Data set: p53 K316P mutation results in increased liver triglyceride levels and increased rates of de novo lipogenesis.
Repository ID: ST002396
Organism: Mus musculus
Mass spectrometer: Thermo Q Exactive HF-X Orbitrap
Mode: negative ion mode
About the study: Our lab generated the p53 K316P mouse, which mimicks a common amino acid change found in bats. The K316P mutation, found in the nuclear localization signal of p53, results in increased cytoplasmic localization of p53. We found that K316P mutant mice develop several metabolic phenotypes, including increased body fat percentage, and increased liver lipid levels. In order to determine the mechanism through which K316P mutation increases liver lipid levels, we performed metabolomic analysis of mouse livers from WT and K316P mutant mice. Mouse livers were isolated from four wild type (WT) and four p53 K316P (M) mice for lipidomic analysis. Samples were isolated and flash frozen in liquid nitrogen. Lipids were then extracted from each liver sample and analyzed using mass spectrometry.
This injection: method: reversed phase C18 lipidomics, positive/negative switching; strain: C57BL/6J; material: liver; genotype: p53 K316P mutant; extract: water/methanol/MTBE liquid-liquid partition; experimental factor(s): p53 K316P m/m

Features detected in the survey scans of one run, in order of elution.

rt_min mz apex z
1.13 514.2847 1.2e7 1
1.16 248.9604 4.0e6 -
1.16 267.0737 1.4e6 -
1.21 498.2899 1.3e6 1
2.04 311.1689 2.8e6 1
2.31 612.3316 2.7e6 1
2.31 552.3103 1.4e6 1
2.37 325.1846 1.8e6 -
2.42 524.2788 1.4e6 1
2.44 528.3102 3.1e6 1
2.47 588.3316 5.5e6 1
2.56 564.3314 8.2e6 1
2.56 504.3101 5.8e6 1
2.58 500.2787 2.3e6 1
3.33 566.3469 3.9e6 1
3.39 540.3312 3.3e7 1
3.39 480.3099 3.1e7 1
3.39 1035.6640 1.7e6 1
3.39 255.2330 1.6e6 1
3.44 681.2973 2.0e6 1
3.51 573.3908 1.9e6 1
3.51 513.3694 1.6e6 1
3.53 506.3254 3.0e6 1
3.58 452.2785 4.0e6 1
3.70 485.3382 3.4e6 1
3.74 478.2943 2.5e6 1
4.68 265.1482 1.1e7 1
4.68 293.1796 4.7e6 1
4.68 353.2007 1.8e6 1
4.71 568.3628 3.1e7 1
4.71 508.3413 2.9e7 1
4.71 325.1846 4.1e6 1
4.71 303.2332 3.2e6 1
4.71 311.1690 3.2e6 1
4.71 339.2002 2.8e6 1
4.71 283.2645 1.8e6 1
4.71 1091.7262 1.5e6 1
4.73 309.1744 2.5e6 1
4.92 480.3101 6.6e6 1
5.01 441.2037 2.1e6 1
5.93 596.3350 1.5e6 1
6.18 465.3046 1.6e7 1
6.56 736.5205 5.3e6 1
6.58 479.3205 1.3e6 1
6.96 564.3449 2.5e6 1
7.21 865.5041 1.6e7 1
7.31 605.4067 1.9e6 1
7.42 791.4883 1.7e6 1
7.47 841.5040 4.7e6 1
7.51 867.5195 1.5e6 1
7.61 764.5518 6.9e6 1
7.63 817.5042 1.8e7 1
7.63 885.4912 1.3e6 1
7.82 867.5197 3.3e6 1
7.85 793.5043 5.5e6 1
7.85 843.5202 1.9e6 1
7.92 819.5200 1.5e6 -
7.94 604.4626 3.4e6 1
8.01 769.5036 7.4e6 1
8.06 854.4996 2.2e6 -
8.11 872.5460 3.4e6 1
8.11 869.5344 1.3e6 1
8.16 574.4518 2.6e6 -
8.18 855.5038 2.5e6 1
8.20 822.5306 3.2e6 1
8.25 795.5192 2.0e6 1
8.25 922.5618 1.6e6 1
8.27 618.4781 3.4e6 1
8.32 819.5199 2.2e7 1
8.32 784.4938 4.1e6 1
8.32 830.4997 3.3e6 -
8.32 831.5038 3.2e6 1
8.32 887.5072 1.4e6 1
8.35 881.5203 2.6e6 1
8.35 845.5353 1.9e6 1
8.37 850.5533 2.4e6 -
8.44 734.4781 2.1e6 1
8.51 898.5623 2.6e7 1
8.51 822.5321 1.0e7 1
8.51 838.5422 6.2e6 1
8.51 798.5307 4.6e6 1
8.51 762.5084 3.7e6 1
8.51 821.5354 3.5e6 -
8.51 857.5198 2.1e6 1
8.51 738.5091 1.6e6 1
8.53 824.5465 3.0e7 1
8.53 764.5249 9.7e6 1
8.53 745.5041 2.0e6 1
8.53 743.4895 1.4e6 1
8.56 795.5198 8.9e6 1
8.56 1628.0911 1.5e6 1
8.58 848.5464 6.0e7 1
8.58 788.5251 1.9e7 1
8.58 1652.0936 2.3e6 1
8.58 916.5333 2.2e6 1
8.69 771.5193 2.2e7 1
8.74 874.5617 8.8e7 1
8.74 814.5411 2.5e7 1
8.74 810.5092 8.4e6 1
8.74 942.5493 3.4e6 1
8.74 734.4775 2.2e6 1
8.76 881.5197 1.2e7 1
8.76 736.4932 6.0e6 1
8.76 1704.1255 2.9e6 1
8.79 798.5306 1.3e7 1
8.79 588.4674 6.3e6 1
8.79 738.5084 5.2e6 1
8.79 1590.0542 3.5e6 1
8.79 748.5146 1.4e6 1
8.81 760.4935 7.1e7 1
8.81 828.4809 3.0e6 1
8.81 907.5358 2.3e6 1
8.81 1654.1089 2.0e6 1
8.83 1540.0395 4.8e6 1
8.85 824.5465 9.0e7 1
8.85 764.5250 3.1e7 1
8.85 745.5515 4.1e6 1
8.85 1604.0916 3.7e6 1
8.85 685.5299 3.4e6 1
8.85 892.5329 2.2e6 1
8.88 848.5463 1.5e7 1
8.88 821.5353 4.2e6 1
8.88 789.5274 2.8e6 -
8.88 1407.0477 2.2e6 1
8.88 627.5005 1.4e6 1
8.88 632.4942 1.4e6 1
8.92 900.5773 3.9e6 1
8.92 797.5358 3.0e6 -
8.94 774.5303 2.7e7 1
8.94 806.4991 1.7e7 1
8.94 714.5089 1.0e7 1
8.94 629.5154 1.5e6 -
8.97 786.5091 3.8e7 1
8.97 836.5463 4.4e6 1
8.99 1656.1230 9.5e6 1
8.99 832.5148 3.1e6 -
8.99 1592.0715 2.8e6 1
8.99 719.4663 1.9e6 1
9.01 850.5618 2.1e8 1
9.01 857.5199 1.9e8 1
9.01 800.5461 1.4e8 1
9.01 790.5407 6.2e7 1
9.01 1606.1069 1.4e7 1
9.01 1663.0813 5.8e6 1
9.01 1556.0912 5.5e6 1
9.01 1613.0633 4.9e6 1
9.01 918.5484 2.8e6 1
9.01 1689.0976 2.4e6 1
9.03 740.5248 5.1e7 1
9.03 862.5634 2.6e6 1
9.06 883.5353 1.1e8 1
9.06 1542.0542 3.3e6 1
9.06 1639.0808 3.1e6 1
9.06 1630.1060 3.0e6 1
9.08 824.5461 8.6e7 1
9.08 736.4932 7.4e7 1
9.08 764.5245 2.7e7 1
9.08 1580.0910 5.2e6 1
9.08 1492.0379 4.5e6 1
9.08 1516.0386 4.3e6 1
9.08 1605.0934 2.0e6 -
9.10 760.4932 1.6e7 1
9.10 892.5332 1.9e6 -
9.10 804.4806 1.7e6 -
9.10 909.5508 1.5e6 1
9.12 823.5506 4.8e6 -
9.14 1582.1043 3.7e6 1
9.14 1632.1197 2.6e6 1
9.14 719.4910 2.5e6 1
9.17 833.5197 5.1e7 1
9.17 812.5237 4.4e6 1
9.17 769.5035 3.9e6 1
9.17 894.5481 2.9e6 1
9.17 1615.0783 2.7e6 1
9.19 826.5618 2.3e8 1
9.19 766.5403 7.9e7 1
9.19 859.5352 3.8e7 1
9.19 1608.1210 1.4e7 1
9.19 1641.0924 1.7e6 1
9.19 1676.1100 1.7e6 1
9.19 1658.1421 1.5e6 -
9.19 795.5194 1.5e6 -
9.21 876.5770 1.6e7 1
9.21 748.4928 4.8e6 1
9.21 816.5603 3.6e6 -
9.21 1564.0557 1.3e6 1
9.23 762.5089 8.1e7 1
9.23 782.4989 2.2e7 1
9.23 808.5144 7.7e6 1
9.23 1544.0702 5.5e6 1
9.23 733.5514 4.1e6 1
9.23 673.5296 3.4e6 1
9.23 695.4665 3.3e6 1
9.23 752.5243 2.8e6 1
9.23 678.9788 2.2e6 -
9.23 1494.0524 2.0e6 1
9.23 1594.0961 1.4e6 -
9.25 712.4933 3.4e7 1
9.25 812.5481 8.6e6 1
9.25 774.5075 4.3e6 1
9.25 788.5219 2.9e6 1
9.25 830.4976 2.6e6 1
9.25 1519.0575 2.0e6 -
9.27 838.5615 7.2e6 1
9.30 745.5037 6.5e7 1
9.30 736.4934 3.3e7 1
9.30 778.5401 2.7e6 1
9.30 804.4811 2.5e6 1
9.32 773.5347 1.9e7 1
9.32 771.5190 9.0e6 -
9.32 815.5324 7.6e6 -
9.34 800.5462 6.5e7 1
9.34 1542.0556 2.5e6 -
9.34 1552.0676 2.0e6 -
9.36 740.5245 2.2e7 1
9.36 1606.1076 1.2e7 1
9.36 1568.0695 3.4e6 -
9.36 1632.1220 3.3e6 1
9.36 919.5523 2.6e6 -
9.39 851.0132 5.3e6 -
9.39 788.5494 5.1e6 1
9.39 1725.1156 4.0e6 1
9.39 218.7371 2.1e6 -
9.41 850.5620 9.8e8 1
9.41 790.5408 3.3e8 1
9.41 1656.1243 1.4e8 1
9.41 1545.0740 6.0e6 -
9.41 1595.1051 3.0e6 1
9.41 728.5249 3.0e6 -
9.43 1682.1397 3.2e7 1
9.43 840.5333 2.7e6 1
9.43 1724.1090 1.9e6 -
9.43 480.3096 1.7e6 -
9.45 876.5774 1.5e8 1
9.45 816.5563 4.9e7 1
9.45 918.5497 5.3e6 -
9.45 1708.1544 3.1e6 1
9.45 1621.1194 1.8e6 1
9.45 944.5648 1.7e6 -
9.47 738.5092 1.1e8 1
9.47 712.4935 5.3e7 1
9.47 773.5345 2.0e7 1
9.47 871.5347 1.7e7 1
9.47 799.5503 1.3e7 -
9.47 724.4939 1.1e7 1
9.47 867.5516 2.1e6 -
9.47 709.4823 1.7e6 -
9.49 750.5090 5.2e7 1
9.49 771.5194 2.1e7 1
9.49 745.5042 1.5e7 -
9.49 736.4940 1.0e7 -
9.49 885.5506 8.2e6 1
9.49 869.5561 6.7e6 -
9.49 797.5349 5.5e6 -
9.49 814.5652 4.9e6 1
9.49 808.5136 4.9e6 1
9.49 309.1743 4.7e6 -
9.49 897.5504 3.4e6 1
9.49 602.4835 3.3e6 -
9.49 770.5147 3.3e6 -
9.49 823.5509 3.0e6 -
9.49 754.5406 2.7e6 1
9.49 806.4977 2.1e6 -
9.49 337.2057 2.0e6 -
9.52 740.5480 1.7e8 1
9.52 265.1481 1.6e7 1
9.52 739.5430 9.1e6 -
9.52 902.5932 7.2e6 1
9.52 293.1795 5.8e6 -
9.52 733.5038 3.6e6 -
9.52 325.1846 3.4e6 -
9.52 353.2005 3.3e6 -
9.52 311.1690 2.9e6 -
9.52 397.2265 2.7e6 -
9.52 844.5470 2.6e6 -
9.52 505.3512 2.2e6 -
9.52 884.5402 1.4e6 -
9.52 838.5613 1.4e6 -
9.52 339.2000 1.4e6 -
9.54 776.5225 2.8e6 -
9.56 1568.0691 1.2e7 1
9.56 847.5357 1.6e6 -
9.58 909.5510 3.2e7 1
9.58 830.4970 8.1e6 1
9.58 1594.0869 4.3e6 1
9.58 723.4977 1.9e6 -
9.60 1526.0233 6.7e7 1
9.60 750.5320 4.5e6 -
9.60 762.9041 4.3e6 -
9.62 762.5089 1.0e9 1
9.62 1552.0388 1.6e7 1
9.62 327.2328 5.3e6 -
9.62 218.7297 4.3e6 -
9.62 452.2782 1.9e6 -
9.62 255.2326 1.9e6 -
9.64 1544.0704 1.5e8 1
9.64 1494.0550 5.3e6 1
9.66 826.5617 9.0e8 1
9.66 766.5403 3.0e8 1
9.66 788.5246 1.8e8 1
9.66 1608.1220 1.3e8 1
9.66 1570.0853 5.9e7 1
9.66 826.1363 5.0e6 1
9.66 218.7328 4.9e6 -
9.66 303.2326 4.0e6 -
9.66 480.3095 2.1e6 -
9.66 1579.0601 2.1e6 -
9.69 1634.1375 4.9e7 1
9.69 776.5459 3.3e7 1
9.69 1558.1061 1.0e7 1
9.69 1596.1012 9.4e6 1
9.69 769.5489 7.8e6 -
9.69 1465.0740 4.2e6 1
9.69 827.0089 3.6e6 -
9.69 1491.0894 3.0e6 -
9.69 1948.0318 1.5e6 -
9.71 852.5770 2.2e8 1
9.71 792.5562 7.1e7 1
9.71 687.5451 4.5e7 1
9.71 1529.1279 1.4e7 1
9.71 716.5241 1.4e7 1
9.71 1660.1525 8.3e6 1
9.71 1555.1455 4.6e6 -
9.73 747.5668 5.9e7 1
9.73 894.5486 2.6e6 -
9.75 834.5302 5.9e7 1
9.75 878.5929 1.4e7 1
9.75 814.5401 5.3e6 -
9.77 1584.1215 2.2e7 1
9.77 1520.0711 7.4e6 1
9.77 1592.0913 6.8e6 1
9.77 747.4995 5.6e6 1
9.79 218.7292 5.2e6 -
9.79 864.5775 3.3e6 -
9.79 870.5493 2.7e6 -
9.81 802.5619 9.3e8 1
9.81 885.5514 7.8e8 1
9.81 742.5405 3.3e8 1
9.81 1560.1231 1.8e8 1
9.81 1643.1139 6.5e7 1
9.81 279.2329 5.4e6 -
9.81 911.5671 4.8e6 1
9.81 743.4888 4.8e6 1
9.84 1586.1367 5.2e7 1
9.84 1669.1282 9.6e6 1
9.84 1772.1068 5.5e6 1
9.86 1500.0939 3.7e6 1
9.88 1496.0709 7.3e7 1
9.88 1625.0665 3.4e6 1
9.90 738.5095 4.8e8 1
9.90 1522.0867 6.7e7 1
9.90 1504.0401 4.1e7 1
9.90 1478.0242 1.9e7 1
9.90 806.4971 2.7e6 -
9.90 1487.0346 2.7e6 1
9.90 1651.0807 2.6e6 1
9.92 764.5250 5.8e8 1
9.92 747.5201 9.0e7 1
9.92 1530.0555 2.4e7 1
9.92 1548.1003 1.8e7 1
9.92 1547.0916 8.3e6 -
9.92 303.2331 4.6e6 -
9.92 688.4926 3.5e6 1
9.94 1572.1021 8.2e6 1
9.94 698.5581 5.7e6 -
9.94 832.5131 5.1e6 1
9.94 797.5356 4.8e6 -
9.94 1598.1258 2.0e6 -
9.94 1556.0928 1.4e6 -
9.96 861.5511 9.7e7 1
9.96 852.5774 5.8e7 1
9.96 792.5560 1.9e7 1
9.96 790.5399 1.6e7 1
9.96 1568.0908 2.3e6 1
9.98 1550.1125 9.2e6 -
9.98 1636.1545 6.3e6 1
9.98 1619.1118 3.9e6 1
9.98 1618.1055 2.1e6 -
9.98 1662.1681 1.7e6 -
9.98 1182.8250 1.7e6 1
10.00 828.5776 4.5e8 1
10.00 768.5561 1.5e8 1
10.00 810.5307 1.4e8 1
10.00 1612.1536 3.4e7 1
10.00 1594.1068 1.1e7 1
10.00 1638.1681 8.9e6 1
10.00 1531.0951 5.3e6 1
10.00 896.5650 4.0e6 1
10.00 305.2485 1.8e6 -
10.02 854.5926 6.6e7 1
10.02 1498.0866 3.8e7 1
10.02 746.5143 3.6e7 -
10.02 794.5718 2.2e7 1
10.02 723.4982 1.6e7 1
10.02 776.5232 1.1e7 1
10.02 749.5822 6.4e6 1
10.02 689.5616 5.0e6 1
10.02 1557.1058 2.3e6 -
10.04 714.5093 3.0e8 1
10.04 1525.1055 2.3e7 1
